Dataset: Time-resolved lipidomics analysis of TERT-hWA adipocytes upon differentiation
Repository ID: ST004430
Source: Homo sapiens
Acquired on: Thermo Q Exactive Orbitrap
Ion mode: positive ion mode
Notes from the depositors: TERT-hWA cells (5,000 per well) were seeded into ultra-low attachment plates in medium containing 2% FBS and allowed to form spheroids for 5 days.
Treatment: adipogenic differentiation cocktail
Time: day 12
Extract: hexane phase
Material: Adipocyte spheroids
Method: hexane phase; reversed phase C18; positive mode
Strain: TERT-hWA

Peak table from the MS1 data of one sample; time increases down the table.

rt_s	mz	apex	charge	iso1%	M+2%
1536	311.185	4.3e4	-	-	-
1538	297.131	5.2e4	-	-	-
1541	389.255	4.7e4	-	-	-
1541	585.450	4.3e4	-	-	-
1544	304.300	4.8e4	-	-	-
1544	672.778	4.7e4	-	-	-
1547	562.521	7.5e4	-	-	-
1547	368.426	5.8e4	-	-	-
1547	264.929	5.4e4	-	-	-
1547	445.971	4.6e4	-	-	-
1547	267.269	3.9e4	-	-	-
1547	257.175	3.9e4	-	-	-
1549	670.839	5.5e4	-	-	-
1549	286.202	5.2e4	-	-	-
1554	330.264	5.0e4	-	-	-
1554	338.342	4.7e4	-	-	-
1554	264.910	4.5e4	-	-	-
1557	680.867	5.0e4	-	-	-
1557	297.169	4.6e4	-	-	-
1557	336.903	4.0e4	-	-	-
1560	990.944	7.8e4	-	-	-
1560	442.304	6.2e4	-	-	-
1560	256.080	5.3e4	-	-	-
1560	260.150	4.8e4	-	-	-
1560	362.227	4.5e4	-	-	-
1560	773.275	4.4e4	-	-	-
1562	255.121	5.4e4	-	-	-
1562	877.806	5.2e4	-	-	-
1562	283.176	4.9e4	-	-	-
1562	356.389	4.9e4	-	-	-
1562	736.544	4.8e4	-	-	-
1562	315.150	4.7e4	-	-	-
1562	307.190	4.6e4	-	-	-
1562	323.147	4.5e4	-	-	-
1562	701.256	4.3e4	-	-	-
1565	369.298	5.1e4	-	-	-
1565	810.752	4.9e4	-	-	-
1568	602.851	6.6e4	-	-	-
1568	399.347	4.7e4	-	-	-
1573	341.930	5.3e4	-	-	-
1573	497.832	4.7e4	-	-	-
1576	468.873	4.4e4	-	-	-
1576	281.211	4.1e4	-	-	-
1576	339.289	3.8e4	-	-	-
1578	276.217	5.4e4	-	-	-
1578	601.472	4.7e4	-	-	-
1581	794.724	5.0e4	-	-	-
1581	270.112	4.3e4	-	-	-
1584	402.358	4.8e4	-	-	-
1584	361.856	4.1e4	-	-	-
1589	277.911	4.4e4	-	-	-
1592	371.885	6.2e4	-	-	-
1592	429.844	5.8e4	-	-	-
1592	670.839	5.3e4	-	-	-
1592	352.234	5.2e4	-	-	-
1592	309.168	4.8e4	-	-	-
1592	374.063	4.7e4	-	-	-
1592	439.873	4.5e4	-	-	-
1594	269.075	6.8e4	-	-	-
1594	305.173	5.3e4	-	-	-
1594	311.295	5.2e4	-	-	-
1594	336.903	4.3e4	-	-	-
1594	539.543	4.1e4	-	-	-
1597	287.148	4.7e4	-	-	-
1600	335.256	4.7e4	-	-	-
1602	257.211	5.6e4	-	-	-
1602	455.314	4.5e4	-	-	-
1605	513.372	8.2e4	-	-	-
1605	463.132	5.8e4	-	-	-
1605	464.293	5.1e4	-	-	-
1605	414.184	4.8e4	-	-	-
1608	583.379	4.8e4	-	-	-
1610	700.256	1.1e5	-	-	-
1610	320.316	6.6e4	-	-	-
1613	264.254	1.7e5	-	-	-
1613	263.685	1.4e5	-	-	-
1613	594.603	7.9e4	-	-	-
1613	326.342	5.8e4	-	-	-
1613	300.217	5.1e4	-	-	-
1613	272.222	5.0e4	-	-	-
1613	567.574	4.7e4	-	-	-
1613	339.142	4.7e4	-	-	-
1615	758.223	1.7e5	-	-	-
1615	257.191	1.1e5	-	-	-
1615	425.366	1.1e5	-	-	-
1615	299.258	9.0e4	-	-	-
1615	384.347	7.3e4	-	-	-
1615	460.307	7.1e4	-	-	-
1615	332.897	6.9e4	-	-	-
1615	330.170	5.8e4	-	-	-
1615	260.150	5.8e4	-	-	-
1615	446.306	5.5e4	-	-	-
1615	387.136	4.5e4	-	-	-
1615	755.342	4.0e4	-	-	-
1618	328.082	1.9e5	-	-	-
1618	352.248	1.3e5	-	-	-
1618	406.786	7.5e4	-	-	-
1618	846.756	5.7e4	-	-	-
1621	393.289	2.0e5	-	-	-
1621	335.221	1.1e5	-	-	-
